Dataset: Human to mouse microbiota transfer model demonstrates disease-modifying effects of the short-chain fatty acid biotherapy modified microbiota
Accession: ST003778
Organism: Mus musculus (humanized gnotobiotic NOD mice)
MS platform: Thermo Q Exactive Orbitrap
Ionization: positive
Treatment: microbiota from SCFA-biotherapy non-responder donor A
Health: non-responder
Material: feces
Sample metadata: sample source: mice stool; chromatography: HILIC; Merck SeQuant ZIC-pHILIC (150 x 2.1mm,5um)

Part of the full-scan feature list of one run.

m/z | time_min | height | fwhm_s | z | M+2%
586.283 | 14.89 | 1.3e6 | 15 | - | -
326.172 | 14.89 | 1.1e6 | 17 | - | -
170.044 | 14.89 | 1.1e6 | 26 | - | -
316.187 | 14.90 | 2.1e6 | 16 | - | -
366.176 | 14.90 | 2.0e6 | 13 | - | -
380.156 | 14.90 | 1.5e6 | 27 | - | -
233.064 | 14.90 | 1.3e6 | 15 | - | -
419.204 | 14.90 | 1.2e6 | 19 | - | -
401.192 | 14.90 | 1.1e6 | 36 | - | -
274.140 | 14.92 | 4.7e6 | 30 | - | -
337.160 | 14.92 | 3.7e6 | 19 | - | -
360.167 | 14.92 | 1.1e6 | 25 | - | -
186.088 | 14.92 | 1.0e6 | 18 | - | -
280.140 | 14.93 | 2.3e6 | 35 | - | -
302.171 | 14.93 | 2.2e6 | 15 | - | -
308.064 | 14.93 | 1.6e6 | 12 | - | -
349.212 | 14.93 | 1.5e6 | 16 | - | -
414.139 | 14.93 | 1.4e6 | 28 | - | -
463.202 | 14.93 | 1.1e6 | 6 | - | -
148.073 | 14.93 | 1.1e6 | 12 | - | -
358.209 | 14.95 | 2.0e6 | 15 | - | -
289.187 | 14.96 | 2.9e6 | 13 | - | -
232.130 | 14.96 | 2.0e6 | 23 | - | -
293.134 | 14.96 | 1.7e6 | 26 | - | -
160.108 | 14.98 | 3.6e6 | 14 | - | -
268.104 | 14.98 | 2.3e6 | 42 | - | -
172.108 | 14.98 | 1.6e6 | 17 | - | -
132.102 | 14.98 | 1.5e6 | 15 | - | -
271.105 | 14.98 | 1.3e6 | 9 | - | -
290.136 | 14.99 | 4.8e6 | 45 | - | -
351.176 | 14.99 | 2.8e6 | 25 | 1 | -
176.056 | 14.99 | 1.7e6 | 20 | - | -
282.108 | 15.01 | 5.1e6 | 26 | 1 | -
404.155 | 15.01 | 4.8e6 | 17 | 1 | -
172.061 | 15.01 | 4.4e6 | 21 | - | -
445.193 | 15.01 | 4.3e6 | 34 | - | -
434.213 | 15.01 | 3.0e6 | 19 | - | -
302.148 | 15.01 | 2.6e6 | 15 | - | -
346.134 | 15.01 | 1.8e6 | 13 | - | -
432.246 | 15.01 | 1.7e6 | 16 | - | -
346.209 | 15.01 | 1.7e6 | 15 | - | -
283.129 | 15.01 | 1.5e6 | 19 | - | -
147.089 | 15.01 | 1.4e6 | 9 | - | -
391.183 | 15.01 | 1.3e6 | 29 | - | -
201.087 | 15.01 | 1.1e6 | 13 | - | -
393.187 | 15.02 | 3.1e6 | 18 | 1 | -
244.166 | 15.02 | 2.8e6 | 24 | 1 | -
309.138 | 15.02 | 2.2e6 | 16 | - | -
369.213 | 15.02 | 1.7e6 | 14 | - | -
332.182 | 15.02 | 1.6e6 | 15 | - | -
466.230 | 15.02 | 1.6e6 | 16 | - | -
259.093 | 15.02 | 1.0e6 | 24 | - | -
277.123 | 15.04 | 3.3e6 | 15 | - | -
169.059 | 15.04 | 2.4e6 | 12 | - | -
373.173 | 15.04 | 2.0e6 | 21 | - | -
136.590 | 15.04 | 1.8e6 | 20 | - | -
458.266 | 15.04 | 1.7e6 | 50 | 1 | -
190.119 | 15.04 | 1.6e6 | 18 | - | -
403.184 | 15.04 | 1.4e6 | 17 | - | -
432.209 | 15.04 | 1.4e6 | 18 | - | -
291.119 | 15.04 | 1.2e6 | 26 | - | -
136.064 | 15.06 | 4.2e6 | 15 | - | -
296.098 | 15.06 | 3.1e6 | 21 | - | -
206.045 | 15.07 | 4.2e6 | 17 | 1 | -
264.048 | 15.07 | 1.5e6 | 15 | - | -
142.050 | 15.07 | 1.5e6 | 19 | - | -
228.051 | 15.07 | 1.2e6 | 20 | - | -
318.153 | 15.07 | 1.0e6 | 34 | - | -
292.139 | 15.09 | 2.9e6 | 19 | - | -
316.163 | 15.09 | 1.6e6 | 15 | - | -
375.188 | 15.10 | 1.4e6 | 18 | - | -
319.163 | 15.10 | 1.1e6 | 26 | - | -
217.617 | 15.10 | 1.1e6 | 11 | - | -
249.108 | 15.12 | 1.4e6 | 15 | - | -
242.066 | 15.12 | 1.1e6 | 27 | - | -
318.130 | 15.13 | 2.4e6 | 67 | - | -
272.172 | 15.13 | 2.3e6 | 25 | - | -
250.082 | 15.13 | 1.7e6 | 16 | - | -
400.208 | 15.13 | 1.4e6 | 44 | - | -
262.140 | 15.13 | 1.3e6 | 12 | - | -
533.293 | 15.13 | 1.0e6 | 14 | - | -
416.215 | 15.15 | 3.9e6 | 57 | - | -
264.108 | 15.15 | 3.5e6 | 12 | - | -
231.109 | 15.15 | 3.0e6 | 19 | - | -
303.178 | 15.15 | 2.7e6 | 16 | - | -
288.121 | 15.15 | 1.8e6 | 23 | - | -
235.093 | 15.15 | 1.8e6 | 16 | - | -
359.181 | 15.15 | 1.5e6 | 25 | - | -
256.622 | 15.15 | 1.3e6 | 13 | - | -
362.192 | 15.15 | 1.0e6 | 26 | - | -
296.161 | 15.15 | 1.0e6 | 18 | - | -
285.144 | 15.16 | 2.6e6 | 16 | - | -
453.209 | 15.16 | 2.1e6 | 53 | - | -
286.128 | 15.16 | 1.9e6 | 23 | - | -
387.176 | 15.16 | 1.8e6 | 20 | - | -
415.183 | 15.16 | 1.4e6 | 15 | - | -
398.202 | 15.16 | 1.3e6 | 12 | - | -
312.083 | 15.18 | 4.4e6 | 15 | 1 | -
315.203 | 15.18 | 1.4e6 | 15 | - | -
359.158 | 15.18 | 1.1e6 | 7 | - | -
311.160 | 15.19 | 3.1e6 | 24 | - | -
358.101 | 15.19 | 1.9e6 | 18 | - | -
384.150 | 15.19 | 1.6e6 | 40 | - | -
348.163 | 15.19 | 1.1e6 | 15 | - | -
342.126 | 15.21 | 3.0e6 | 13 | - | -
335.064 | 15.21 | 2.3e6 | 19 | - | -
371.229 | 15.22 | 2.6e6 | 15 | - | -
399.176 | 15.22 | 1.8e6 | 37 | - | -
245.206 | 15.22 | 1.5e6 | 23 | - | -
441.235 | 15.22 | 1.0e6 | 29 | - | -
301.648 | 15.24 | 5.2e6 | 12 | 2 | -
338.171 | 15.24 | 1.1e6 | 10 | - | -
312.156 | 15.24 | 1.1e6 | 14 | - | -
331.126 | 15.25 | 4.0e6 | 18 | - | -
265.638 | 15.25 | 2.4e6 | 7 | - | -
275.136 | 15.25 | 2.2e6 | 20 | - | -
139.055 | 15.25 | 1.7e6 | 16 | - | -
347.193 | 15.25 | 1.5e6 | 13 | - | -
247.145 | 15.25 | 1.5e6 | 7 | - | -
376.183 | 15.27 | 3.1e6 | 15 | - | -
219.098 | 15.27 | 2.9e6 | 32 | - | -
174.088 | 15.27 | 1.5e6 | 28 | - | -
602.290 | 15.28 | 1.2e6 | 13 | - | -
403.135 | 15.28 | 1.1e6 | 37 | - | -
428.179 | 15.28 | 1.1e6 | 31 | - | -
268.129 | 15.30 | 2.7e6 | 33 | - | -
176.119 | 15.30 | 1.7e6 | 5 | - | -
386.203 | 15.30 | 1.4e6 | 22 | - | -
344.255 | 15.31 | 1.5e6 | 15 | - | -
379.187 | 15.31 | 1.2e6 | 14 | - | -
118.120 | 15.33 | 2.1e6 | 16 | - | -
223.093 | 15.34 | 2.5e6 | 18 | - | -
340.171 | 15.34 | 1.5e6 | 11 | - | -
501.231 | 15.34 | 1.3e6 | 16 | - | -
570.423 | 15.34 | 1.3e6 | 10 | - | -
176.087 | 15.36 | 3.4e6 | 13 | - | -
176.130 | 15.36 | 3.2e6 | 5 | - | -
232.046 | 15.36 | 1.5e6 | 16 | - | -
176.073 | 15.36 | 1.4e6 | 6 | - | -
460.203 | 15.36 | 1.2e6 | 26 | - | -
119.084 | 15.37 | 2.8e6 | 16 | - | -
495.288 | 15.37 | 2.3e6 | 68 | - | -
86.060 | 15.39 | 3.1e6 | 15 | - | -
284.134 | 15.39 | 1.4e6 | 18 | - | -
419.208 | 15.39 | 1.2e6 | 16 | - | -
118.080 | 15.41 | 3.6e6 | 6 | - | -
301.139 | 15.41 | 3.1e6 | 13 | - | -
130.159 | 15.41 | 2.7e6 | 34 | - | -
331.149 | 15.41 | 2.6e6 | 22 | - | -
101.079 | 15.41 | 2.4e6 | 14 | - | -
133.061 | 15.41 | 1.1e6 | 5 | - | -
118.103 | 15.42 | 4.9e6 | 5 | - | -
248.113 | 15.42 | 4.3e6 | 34 | - | -
177.100 | 15.42 | 3.7e6 | 15 | - | -
126.022 | 15.42 | 2.7e6 | 13 | - | -
245.186 | 15.42 | 1.8e6 | 18 | - | -
139.068 | 15.42 | 1.6e6 | 13 | - | -
374.145 | 15.42 | 1.6e6 | 16 | - | -
118.055 | 15.42 | 1.5e6 | 13 | - | -
265.638 | 15.42 | 1.4e6 | 12 | - | -
235.137 | 15.42 | 1.1e6 | 25 | - | -
381.178 | 15.44 | 1.5e6 | 7 | - | -
333.177 | 15.45 | 1.7e6 | 13 | - | -
266.087 | 15.45 | 1.7e6 | 21 | - | -
145.050 | 15.45 | 1.3e6 | 18 | - | -
216.064 | 15.45 | 1.3e6 | 13 | - | -
422.106 | 15.45 | 1.3e6 | 17 | - | -
325.176 | 15.45 | 1.1e6 | 11 | - | -
314.657 | 15.47 | 4.4e6 | 16 | - | -
373.160 | 15.47 | 3.7e6 | 18 | - | -
163.060 | 15.47 | 3.0e6 | 37 | - | -
310.176 | 15.47 | 3.0e6 | 23 | - | -
329.194 | 15.47 | 2.8e6 | 16 | - | -
247.166 | 15.47 | 1.5e6 | 27 | - | -
261.049 | 15.47 | 1.2e6 | 21 | - | -
302.135 | 15.47 | 1.1e6 | 26 | - | -
295.166 | 15.47 | 1.0e6 | 22 | - | -
176.130 | 15.48 | 1.4e6 | 7 | - | -
275.173 | 15.48 | 1.3e6 | 20 | - | -
148.097 | 15.50 | 3.9e6 | 16 | - | -
572.312 | 15.50 | 2.6e6 | 28 | 2 | -
262.104 | 15.50 | 2.5e6 | 17 | - | -
291.120 | 15.50 | 1.3e6 | 37 | - | -
343.149 | 15.50 | 1.1e6 | 8 | - | -
295.114 | 15.50 | 1.0e6 | 14 | - | -
352.160 | 15.51 | 3.3e6 | 33 | - | -
458.226 | 15.51 | 1.4e6 | 13 | - | -
332.155 | 15.51 | 1.2e6 | 26 | - | -
447.209 | 15.53 | 2.6e6 | 47 | - | -
184.074 | 15.53 | 2.5e6 | 40 | - | -
253.111 | 15.53 | 2.1e6 | 18 | - | -
263.124 | 15.53 | 1.5e6 | 13 | - | -
450.161 | 15.53 | 1.1e6 | 35 | - | -
362.144 | 15.54 | 1.8e6 | 15 | - | -
254.070 | 15.54 | 1.2e6 | 22 | - | -
221.025 | 15.54 | 1.1e6 | 12 | - | -
129.055 | 15.54 | 1.1e6 | 25 | - | -
224.067 | 15.54 | 1.1e6 | 20 | - | -
273.120 | 15.54 | 1.0e6 | 15 | - | -
304.103 | 15.56 | 1.7e6 | 16 | - | -
